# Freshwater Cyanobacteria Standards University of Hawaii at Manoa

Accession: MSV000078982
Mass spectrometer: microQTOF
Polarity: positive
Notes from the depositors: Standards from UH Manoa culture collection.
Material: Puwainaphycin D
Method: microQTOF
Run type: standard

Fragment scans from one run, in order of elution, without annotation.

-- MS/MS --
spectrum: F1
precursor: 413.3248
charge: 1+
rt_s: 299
#Mass;rel_int
333.2533;6.5
340.0838;5.8
342.1087;5.3
346.1766;2.8
355.2130;5.1
371.1653;14.4
387.1613;4.2
410.4675;6.5
411.1652;2.6
413.3254;100.0

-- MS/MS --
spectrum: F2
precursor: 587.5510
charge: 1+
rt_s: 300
#Mass;rel_int
239.0819;1.2
251.9149;1.3
313.9338;1.7
321.1924;1.4
342.8755;1.2
367.1942;1.2
437.2070;2.4
544.9119;1.3
583.3940;1.3
587.5522;100.0

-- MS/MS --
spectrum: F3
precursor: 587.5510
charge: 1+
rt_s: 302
#Mass;rel_int
266.8923;1.3
281.2964;1.2
339.1616;21.0
340.1644;5.3
342.2620;1.2
371.1625;1.3
437.2033;1.6
584.3741;1.3
584.9039;1.2
587.5504;100.0

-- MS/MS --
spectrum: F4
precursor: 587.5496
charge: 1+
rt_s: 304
#Mass;rel_int
282.2809;1.5
339.1480;5.4
340.1588;2.1
391.7907;2.0
453.4048;1.7
531.2493;2.1
584.3839;1.6
585.2159;1.6
585.3812;1.5
587.5501;100.0

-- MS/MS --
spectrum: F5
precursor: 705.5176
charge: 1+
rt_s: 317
#Mass;rel_int
327.0862;4.9
383.1420;9.2
439.2066;15.3
495.2657;20.5
496.2638;6.6
519.2521;4.7
551.3238;11.8
552.3287;3.9
607.3953;14.7
705.5164;100.0

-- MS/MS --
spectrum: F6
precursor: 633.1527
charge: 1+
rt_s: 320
#Mass;rel_int
269.9942;6.6
287.0128;7.7
287.8558;6.6
397.6671;9.4
497.2758;29.2
498.2823;12.3
570.9741;6.8
629.7785;6.6
631.4662;14.9
633.1515;100.0

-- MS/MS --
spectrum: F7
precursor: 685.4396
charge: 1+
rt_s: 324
#Mass;rel_int
406.2424;1.7
417.2758;1.3
507.0391;1.2
581.3173;1.2
603.3936;1.6
615.0364;2.4
630.1625;1.6
683.4366;4.4
683.5630;1.7
685.4380;100.0

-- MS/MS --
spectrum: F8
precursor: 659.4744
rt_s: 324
#Mass;rel_int
237.9694;3.5
251.0348;3.1
312.2983;3.7
341.0955;3.0
439.2046;7.2
483.3516;3.1
495.2583;5.2
541.4094;4.0
657.4619;8.0
659.4708;100.0

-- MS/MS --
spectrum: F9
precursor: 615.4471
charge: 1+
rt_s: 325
#Mass;rel_int
329.2391;4.9
358.9350;3.4
447.2230;4.3
531.3375;4.2
531.4403;3.2
535.2532;4.0
601.5473;3.3
612.5254;3.4
613.4402;7.0
615.4467;100.0

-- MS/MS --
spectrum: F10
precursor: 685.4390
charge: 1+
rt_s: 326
#Mass;rel_int
290.0229;3.3
405.0356;3.2
459.2738;2.8
528.1683;2.9
559.4039;3.9
561.3817;3.3
612.5569;4.6
682.6318;2.9
683.4484;6.8
685.4401;100.0

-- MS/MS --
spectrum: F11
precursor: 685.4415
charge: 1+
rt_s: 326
#Mass;rel_int
145.1285;1.6
345.0508;1.7
419.8449;1.6
496.2599;1.8
559.4296;1.6
606.4508;1.4
618.9633;1.6
682.4821;1.7
683.4356;6.7
685.4409;100.0

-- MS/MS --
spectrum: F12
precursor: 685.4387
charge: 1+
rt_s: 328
#Mass;rel_int
170.0341;1.5
327.0797;1.7
380.3557;1.6
459.2602;1.5
497.2575;2.1
530.4122;1.9
605.5022;2.0
642.9367;1.8
683.5484;7.4
685.4385;100.0
